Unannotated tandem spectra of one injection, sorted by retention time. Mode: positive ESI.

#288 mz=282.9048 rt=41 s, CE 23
strong (>30%): 202.0893 228.9634 170.8451

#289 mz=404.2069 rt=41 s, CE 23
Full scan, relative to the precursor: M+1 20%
strong (>30%): 249.1630 105.9860 398.7278 228.9683 198.9221 156.1893 55.9253 195.0145

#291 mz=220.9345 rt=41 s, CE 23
strong (>30%): 90.9768 88.9783
medium (5-30%): 193.1221 53.0775 163.1051 167.0503 113.8432

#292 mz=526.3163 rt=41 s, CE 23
strong (>30%): 202.0893 142.9740 145.0047 228.9632 177.0067 249.0393 222.2648 109.8787

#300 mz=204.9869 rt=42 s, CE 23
strong (>30%): 204.9867
medium (5-30%): 202.0893 88.9783 56.9462 50.9865 62.0384 151.0146

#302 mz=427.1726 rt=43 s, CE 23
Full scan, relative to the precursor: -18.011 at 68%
strong (>30%): 427.1724 228.9592
medium (5-30%): 228.9717 51.9139 344.1678 109.8442 304.0009 276.8257 159.9012

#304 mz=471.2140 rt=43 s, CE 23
strong (>30%): 471.2141
medium (5-30%): 373.2874 169.9601 388.3159 155.0744 228.9620 195.1111 378.6737 62.9424

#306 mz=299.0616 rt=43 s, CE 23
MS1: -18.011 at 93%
strong (>30%): 299.0620 202.0894 228.9702 202.0659 225.1281 50.9443 250.8349 211.9127 158.0781 181.9722

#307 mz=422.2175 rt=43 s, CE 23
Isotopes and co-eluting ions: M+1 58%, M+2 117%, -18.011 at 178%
strong (>30%): 228.9616 202.0894 228.9753 272.1322 155.1899 86.8701 71.8996 305.2654 108.9177 163.0612

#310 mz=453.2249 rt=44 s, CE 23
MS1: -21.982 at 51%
strong (>30%): 453.2245
medium (5-30%): 108.9818 86.0525 160.9591 306.7324 94.8925 398.7310 59.0604

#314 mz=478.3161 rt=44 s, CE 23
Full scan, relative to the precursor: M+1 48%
strong (>30%): 228.9660
medium (5-30%): 470.1326 176.2152 109.0316 256.8925 270.8980

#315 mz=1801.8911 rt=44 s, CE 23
strong (>30%): 202.0891 814.8546 864.0275 1401.6206 232.2614 1199.7626 228.9640 175.2227 1046.7466 497.4705

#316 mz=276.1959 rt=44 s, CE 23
strong (>30%): 276.1968 234.1855 202.0892 114.9402 184.0762 154.9989 192.1511

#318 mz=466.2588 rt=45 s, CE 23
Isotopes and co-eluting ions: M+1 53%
strong (>30%): 202.0659 149.0656 228.9716 80.0064 405.9225 86.0757 125.0510

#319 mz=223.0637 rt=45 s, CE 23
strong (>30%): 223.0633 202.0658 202.0893
medium (5-30%): 159.8881 103.0814 157.1185 207.9021

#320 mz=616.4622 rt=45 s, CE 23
strong (>30%): 202.0893 228.9643 481.5180 229.2160 284.9352 207.1769 124.1444 377.7722 172.1061 88.8614

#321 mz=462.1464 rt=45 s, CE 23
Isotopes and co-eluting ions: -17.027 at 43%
strong (>30%): 228.9687 353.3084 320.2392 279.2075

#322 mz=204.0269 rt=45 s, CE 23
strong (>30%): 204.0269 202.0775
medium (5-30%): 88.9783 95.0715 78.0234 65.9761

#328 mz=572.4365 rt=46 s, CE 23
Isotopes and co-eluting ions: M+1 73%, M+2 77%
strong (>30%): 202.0775
medium (5-30%): 264.0799 124.0870 228.9622

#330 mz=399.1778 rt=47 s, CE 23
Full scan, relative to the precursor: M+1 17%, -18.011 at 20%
strong (>30%): 399.1776
medium (5-30%): 202.0777
weak (<5%): 228.9711 278.2228 221.0705 98.9076 85.0225

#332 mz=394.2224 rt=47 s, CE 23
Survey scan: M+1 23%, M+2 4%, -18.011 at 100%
strong (>30%): 202.0773
medium (5-30%): 228.9665 196.9694 56.9488 203.0819 69.9045 173.9347 120.9630 309.1876 202.0667

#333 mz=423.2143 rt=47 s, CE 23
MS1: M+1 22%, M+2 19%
strong (>30%): 423.2144 202.0779 228.9635
medium (5-30%): 411.9774 366.8875 98.9106 128.9512

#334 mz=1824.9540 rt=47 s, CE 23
strong (>30%): 202.0777
medium (5-30%): 234.5962 556.2087 555.8047 972.8115 551.7960 517.6130 375.3379 179.4738 289.4920

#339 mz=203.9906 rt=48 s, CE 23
strong (>30%): 202.0778 203.9902
medium (5-30%): 87.9819 173.1657

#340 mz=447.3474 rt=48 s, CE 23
strong (>30%): 202.0778
medium (5-30%): 112.9131 301.7560 187.9824 126.8883 88.1153 80.0674 418.9714

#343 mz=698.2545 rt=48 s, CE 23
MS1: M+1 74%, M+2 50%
strong (>30%): 228.9661 369.1231 295.1038 595.2567 426.7473

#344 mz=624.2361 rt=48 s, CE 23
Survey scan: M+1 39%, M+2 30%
strong (>30%): 152.9383 238.2592 88.9784 195.2210 488.8120

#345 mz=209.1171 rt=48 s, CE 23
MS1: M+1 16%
strong (>30%): 209.1172 135.0804

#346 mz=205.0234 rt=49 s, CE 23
strong (>30%): 205.0232
medium (5-30%): 88.9782 76.0429

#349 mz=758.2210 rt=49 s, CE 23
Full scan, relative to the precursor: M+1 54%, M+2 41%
strong (>30%): 299.0616 429.0879 503.1067 415.0367 281.0512 355.0697 359.0279
medium (5-30%): 221.0841 341.0190 239.0951

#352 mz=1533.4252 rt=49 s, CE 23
strong (>30%): 255.5066 512.1053 719.4752 425.9716 407.2220 194.8360 186.2888 179.7368 199.3113 202.8680

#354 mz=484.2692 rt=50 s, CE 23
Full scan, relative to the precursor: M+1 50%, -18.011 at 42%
strong (>30%): 484.2753 228.9693 66.0248 215.2736
medium (5-30%): 466.4471 456.5493 116.9665 318.3084 340.0946 211.9223

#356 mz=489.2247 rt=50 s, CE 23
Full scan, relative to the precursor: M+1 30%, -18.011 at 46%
strong (>30%): 489.2254
medium (5-30%): 102.1399 380.4466
weak (<5%): 280.2753 131.0538 206.8924 86.0169 175.2222 128.0409

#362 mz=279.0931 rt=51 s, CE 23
strong (>30%): 279.0934 228.9695
medium (5-30%): 202.0658 202.0893 223.1946 54.0397 61.9309

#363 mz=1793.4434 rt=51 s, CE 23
strong (>30%): 228.9685 929.8858 624.3160 371.5914 153.2628 287.3040 742.5892

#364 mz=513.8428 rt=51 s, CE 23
strong (>30%): 194.2462 389.2243 93.0727 73.0403 90.9273 135.8956

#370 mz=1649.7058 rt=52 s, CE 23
strong (>30%): 490.7038 1261.4487 1217.3340 594.3112 269.0144 1188.6613 209.4731 242.4279

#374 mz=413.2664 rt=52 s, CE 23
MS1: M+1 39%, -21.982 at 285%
strong (>30%): 413.2663
medium (5-30%): 228.9605 387.1511 301.1433 131.8691 290.2400 311.1824

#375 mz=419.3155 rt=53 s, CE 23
strong (>30%): 202.0893 374.3743 73.9640 228.9662 88.9783 131.8786 60.0435 76.9514

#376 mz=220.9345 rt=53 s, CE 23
strong (>30%): 90.9768
medium (5-30%): 97.8927 52.0028

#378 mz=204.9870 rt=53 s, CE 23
strong (>30%): 204.9872
medium (5-30%): 88.9781 202.0893 142.0875 144.9562

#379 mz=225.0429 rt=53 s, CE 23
strong (>30%): 225.0433
medium (5-30%): 56.9867 94.9258 169.9243

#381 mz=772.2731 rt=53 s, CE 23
strong (>30%): 228.9610 309.9622 228.9747 255.9898 80.9478 115.0515 594.5992 81.9299 564.4044 111.8946

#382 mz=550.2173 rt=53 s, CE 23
strong (>30%): 202.0893 103.1285 152.1778 386.4662 504.2668 204.1263 218.0185

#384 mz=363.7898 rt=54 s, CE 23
strong (>30%): 202.0893 111.0150 77.0576 176.9233

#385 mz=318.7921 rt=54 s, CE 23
strong (>30%): 88.9784 134.0760 101.4928 68.6617 117.3019 70.3707 66.1428 72.5704 161.5908 61.5247

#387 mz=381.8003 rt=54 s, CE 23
strong (>30%): 228.9675 101.1034

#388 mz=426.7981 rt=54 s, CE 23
strong (>30%): 218.0805 94.0909 102.9057

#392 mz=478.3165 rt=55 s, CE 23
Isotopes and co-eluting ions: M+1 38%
strong (>30%): 228.9624 370.3546 52.9040 134.1471 178.1433 242.9567

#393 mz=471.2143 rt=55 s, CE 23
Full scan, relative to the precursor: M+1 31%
strong (>30%): 471.2144 202.0893
medium (5-30%): 431.1427 143.1108 75.9224

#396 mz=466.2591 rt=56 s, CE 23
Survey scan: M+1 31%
strong (>30%): 187.0746 60.0283 88.9781 192.8194

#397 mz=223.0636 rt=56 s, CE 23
strong (>30%): 223.0635
medium (5-30%): 202.0892

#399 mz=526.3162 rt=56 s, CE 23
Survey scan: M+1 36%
strong (>30%): 228.9706 88.9780 496.2116 150.8306 215.7840

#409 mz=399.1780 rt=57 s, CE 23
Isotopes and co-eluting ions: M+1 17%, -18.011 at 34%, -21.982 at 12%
strong (>30%): 399.1775
weak (<5%): 202.0894 228.9623 105.9114 375.7006 67.9764 216.9320 160.1564 228.1302

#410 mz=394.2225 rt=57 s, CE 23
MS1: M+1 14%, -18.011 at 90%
strong (>30%): 228.9685 202.0894 181.2076 268.2235 88.9783 69.9928 54.9919 285.7633 101.0237 140.9427

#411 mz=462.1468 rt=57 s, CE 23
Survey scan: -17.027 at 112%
strong (>30%): 228.9594 228.9756
medium (5-30%): 342.1034 397.3851

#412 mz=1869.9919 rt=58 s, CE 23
strong (>30%): 202.0892 224.3737 380.6982 989.6060 291.9542 235.7278 561.7819 410.7027 178.3560 232.3688

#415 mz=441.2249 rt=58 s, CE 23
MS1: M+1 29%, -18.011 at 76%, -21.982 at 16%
strong (>30%): 441.2245
weak (<5%): 290.3041 55.9142 325.0091 57.8895 150.8317

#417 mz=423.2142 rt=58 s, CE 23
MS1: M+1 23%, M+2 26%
strong (>30%): 423.2139
medium (5-30%): 228.9622 208.7776 269.1817
weak (<5%): 70.0684 127.1378

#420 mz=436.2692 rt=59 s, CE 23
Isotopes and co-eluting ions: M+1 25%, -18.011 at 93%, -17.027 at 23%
strong (>30%): 228.9619 78.9882 85.0593 399.8969

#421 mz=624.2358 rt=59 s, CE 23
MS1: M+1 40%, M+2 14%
strong (>30%): 228.9629 202.0893 374.8156 473.0793 279.9105 207.0388
medium (5-30%): 361.7987 441.1394 191.1476

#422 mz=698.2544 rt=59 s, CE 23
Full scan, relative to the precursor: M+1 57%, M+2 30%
strong (>30%): 202.0892 202.0658 228.9661 221.0840 135.0200 106.9256 653.6500 327.7349 255.7269 274.1388

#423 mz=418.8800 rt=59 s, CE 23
strong (>30%): 228.9631 85.0500 262.1862 92.8946 128.0071

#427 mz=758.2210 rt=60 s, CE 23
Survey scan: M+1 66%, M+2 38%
strong (>30%): 299.0616 503.1071 429.0891 281.0507 415.0363 355.0701 359.0290
medium (5-30%): 239.0954 221.0846 341.0175

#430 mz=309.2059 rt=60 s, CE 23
strong (>30%): 157.9356 268.8666 68.0514 168.0987 72.8824

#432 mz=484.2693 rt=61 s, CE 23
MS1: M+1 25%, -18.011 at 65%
strong (>30%): 484.2747
medium (5-30%): 110.0490 147.0146 213.0473 274.8157

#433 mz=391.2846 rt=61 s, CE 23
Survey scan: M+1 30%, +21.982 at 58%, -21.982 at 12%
strong (>30%): 228.9660 202.0893 295.9120 262.9731

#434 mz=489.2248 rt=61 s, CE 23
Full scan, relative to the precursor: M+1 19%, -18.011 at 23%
strong (>30%): 489.2248
medium (5-30%): 418.9948 228.9717 228.9594
weak (<5%): 176.9995 269.2637 63.9765 400.9850 332.2000

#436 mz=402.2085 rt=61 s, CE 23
strong (>30%): 202.0778
medium (5-30%): 276.9175 181.0836 67.0452 289.1399 58.0535

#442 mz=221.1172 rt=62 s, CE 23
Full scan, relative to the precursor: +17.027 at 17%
strong (>30%): 221.1172 202.0779
medium (5-30%): 90.9768
weak (<5%): 187.1269

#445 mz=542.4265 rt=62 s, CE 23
strong (>30%): 202.0779
medium (5-30%): 228.9689 203.0828 196.1557 144.8386 519.4630

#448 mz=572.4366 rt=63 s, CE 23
strong (>30%): 202.0779
medium (5-30%): 203.0833 456.5492 382.2793

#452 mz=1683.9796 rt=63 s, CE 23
strong (>30%): 202.0779
medium (5-30%): 1144.1232 903.7521 821.0361 709.7462 244.7392 264.5841 162.6204 340.1366 223.9744

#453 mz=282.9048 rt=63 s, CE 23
strong (>30%): 202.0773
medium (5-30%): 266.8454 259.0250 281.2582 152.8654 120.0482 211.9129 128.0656 156.9011

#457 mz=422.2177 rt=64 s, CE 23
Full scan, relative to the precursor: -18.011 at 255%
strong (>30%): 70.2595 114.3203 221.3793 68.8605 55.9253 117.7271 97.5007 105.9310 165.1024 62.1356

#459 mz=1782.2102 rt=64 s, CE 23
strong (>30%): 903.1918 1491.2827 228.9595 308.0810 535.0756 418.4585 228.9720 404.6505 308.1110 158.9540

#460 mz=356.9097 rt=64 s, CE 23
strong (>30%): 202.0893 287.0065 91.0575 97.9740 54.0817

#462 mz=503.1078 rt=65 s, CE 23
strong (>30%): 299.0613 415.0370 228.9707 202.0894 281.0509 228.9569 111.0775
medium (5-30%): 424.0663 139.9436 375.7784

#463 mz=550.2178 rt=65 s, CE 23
strong (>30%): 228.9668 202.0893 451.9013 221.1541 517.7395

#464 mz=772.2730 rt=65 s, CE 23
strong (>30%): 228.9645 80.9480 673.0318 672.8926 115.1402 561.6616

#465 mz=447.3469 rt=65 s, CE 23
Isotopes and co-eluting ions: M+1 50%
strong (>30%): 228.9659
medium (5-30%): 429.1445 92.0389 88.9783 56.0727 71.0910 134.1673

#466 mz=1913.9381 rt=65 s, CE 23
strong (>30%): 202.0892 198.2128 946.5889 206.3793 220.8720 498.7911 662.9152

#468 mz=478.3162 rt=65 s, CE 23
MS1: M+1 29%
strong (>30%): 475.7546 464.0813 324.3271 368.1948

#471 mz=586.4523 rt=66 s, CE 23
strong (>30%): 228.9589 228.9743
medium (5-30%): 494.2502 544.8587 408.9298 63.9778

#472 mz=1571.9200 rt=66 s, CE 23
strong (>30%): 202.0891 647.7227 673.5945 531.3478 314.8242 251.4462 238.4155 216.1573 155.9871 176.8897

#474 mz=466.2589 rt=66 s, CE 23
strong (>30%): 220.8293 150.9705 301.2133 366.4203 93.9156 58.9565

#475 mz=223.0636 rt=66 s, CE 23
strong (>30%): 223.0632
medium (5-30%): 202.0892 109.9544 144.0130 89.9273

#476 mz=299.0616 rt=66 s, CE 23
strong (>30%): 299.0629 225.1275 202.0894 134.8482 297.3215 126.1096

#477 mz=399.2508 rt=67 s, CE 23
strong (>30%): 228.9697 100.1040 289.8076

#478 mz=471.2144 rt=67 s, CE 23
strong (>30%): 471.2144
medium (5-30%): 202.0895 390.2876 420.8611 217.7493 192.8199

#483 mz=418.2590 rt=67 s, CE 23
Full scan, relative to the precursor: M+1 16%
strong (>30%): 228.9676 202.0894 152.9367 174.9621 329.9834 305.1807 80.8695 149.8096 230.0349

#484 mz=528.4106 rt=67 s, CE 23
strong (>30%): 436.5804 69.4166 92.6578 361.1513 144.2652 87.6857 64.9764 105.1329

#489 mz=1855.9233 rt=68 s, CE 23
strong (>30%): 1763.8369 247.6626 536.6022 473.3958 932.7566 721.8880 236.1525 230.5340 514.8421 328.6739

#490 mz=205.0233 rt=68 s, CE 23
strong (>30%): 205.0234
medium (5-30%): 88.9782 164.0496 123.0905

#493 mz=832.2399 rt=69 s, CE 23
strong (>30%): 355.0696
medium (5-30%): 299.0628 429.0883 415.0360 221.0847 228.9656 281.0511 107.9671 239.0956 503.1071

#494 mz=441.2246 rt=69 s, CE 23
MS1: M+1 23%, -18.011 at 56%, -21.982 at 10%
strong (>30%): 441.2245
medium (5-30%): 228.9655
weak (<5%): 175.1376 63.0308 60.9556 309.3379 398.9828 111.8849 340.6758 188.9195

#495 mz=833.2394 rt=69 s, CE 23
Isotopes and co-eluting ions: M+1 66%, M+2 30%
strong (>30%): 355.0703 356.0714 228.9720 228.9575 221.0851 299.0623
medium (5-30%): 281.0513 309.1602 696.6696 88.9782

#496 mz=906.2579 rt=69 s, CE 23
strong (>30%): 202.0892 308.8779 375.3748 579.8571 483.7187 578.0244 236.7551

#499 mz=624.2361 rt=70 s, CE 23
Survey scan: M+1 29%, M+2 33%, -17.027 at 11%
strong (>30%): 202.0891 228.9611 228.9734 218.8173 418.7482 583.5854 449.8581 98.0794 372.6931 428.4311

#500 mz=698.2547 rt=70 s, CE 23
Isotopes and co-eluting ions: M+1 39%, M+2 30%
strong (>30%): 228.9620 369.1220 445.4651 147.1789 295.1035 88.9784 494.3226 93.9090 624.3368 555.1571

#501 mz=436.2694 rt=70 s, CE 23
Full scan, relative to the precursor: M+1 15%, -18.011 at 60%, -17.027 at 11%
strong (>30%): 187.3450 56.5878 139.0121 52.5462 64.5990 119.6081 180.1277 182.5587 87.8027

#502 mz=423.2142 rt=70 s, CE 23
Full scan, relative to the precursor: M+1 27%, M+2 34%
strong (>30%): 423.2144
medium (5-30%): 202.0892 88.9782 256.0915
weak (<5%): 314.2014 319.9473 60.0423 90.9581

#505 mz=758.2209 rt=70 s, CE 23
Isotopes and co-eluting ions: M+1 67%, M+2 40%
strong (>30%): 299.0616 429.0878 415.0364 503.1069 281.0509 355.0699 359.0281
medium (5-30%): 221.0852 239.0955 149.0451

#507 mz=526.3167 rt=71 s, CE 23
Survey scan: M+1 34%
strong (>30%): 91.8954 183.1975 254.0376 85.9939

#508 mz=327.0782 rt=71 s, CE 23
strong (>30%): 327.0780
medium (5-30%): 118.9849 109.9815 90.0870 203.7962

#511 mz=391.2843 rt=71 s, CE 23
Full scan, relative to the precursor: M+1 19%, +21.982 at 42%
strong (>30%): 228.9689 155.6900 190.3584 143.5414 51.2175 76.4129 92.0293 300.6089 234.4091

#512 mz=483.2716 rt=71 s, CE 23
strong (>30%): 228.9683 425.1234 99.9466 127.8535 122.9031 149.9254

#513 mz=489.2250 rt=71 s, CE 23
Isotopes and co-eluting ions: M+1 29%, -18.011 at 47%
strong (>30%): 489.2245
medium (5-30%): 202.0894 228.9619 400.9832 400.4465 177.9706 168.0084 275.2349

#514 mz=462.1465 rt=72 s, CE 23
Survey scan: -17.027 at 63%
strong (>30%): 202.0893 58.8927 393.8836 146.9674 271.9765

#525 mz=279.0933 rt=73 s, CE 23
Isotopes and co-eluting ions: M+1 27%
strong (>30%): 279.0929
medium (5-30%): 228.9646 128.8921 67.9835 202.7690 61.0456 87.8976 76.9651
weak (<5%): 77.9759

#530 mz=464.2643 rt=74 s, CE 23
strong (>30%): 202.0893 228.9680 379.6550 414.4353 289.6944 219.7739

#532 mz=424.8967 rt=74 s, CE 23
strong (>30%): 228.9618 52.9684 187.0300

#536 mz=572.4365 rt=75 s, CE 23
strong (>30%): 202.0893 228.9691 117.9845 413.7526 497.4434

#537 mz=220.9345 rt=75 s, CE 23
strong (>30%): 90.9767
medium (5-30%): 153.1380 50.0042

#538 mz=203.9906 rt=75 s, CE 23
strong (>30%): 203.9906
medium (5-30%): 88.9781 54.9651 102.0594

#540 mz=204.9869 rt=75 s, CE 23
strong (>30%): 204.9871
medium (5-30%): 202.0893 88.9781 73.0661 70.0898 163.0536 69.0354 75.0093 75.0240

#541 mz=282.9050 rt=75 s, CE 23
strong (>30%): 202.0893 105.0866 80.0571

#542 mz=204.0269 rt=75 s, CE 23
strong (>30%): 204.0266
medium (5-30%): 72.0990 127.1068 186.0464 87.9810 80.9150 60.0311

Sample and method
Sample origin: Homo sapiens
Mass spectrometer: Thermo Orbitrap Exploris 240
Sample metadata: time: 48 hours post infection; treatment: mock infection; material: cultured fibroblast cells; strain: HFF-hTERT fibroblasts; chromatography: Reversed phase; Phenomenex Kinetex C18 (100 x 2.1mm,2.6um)
Project: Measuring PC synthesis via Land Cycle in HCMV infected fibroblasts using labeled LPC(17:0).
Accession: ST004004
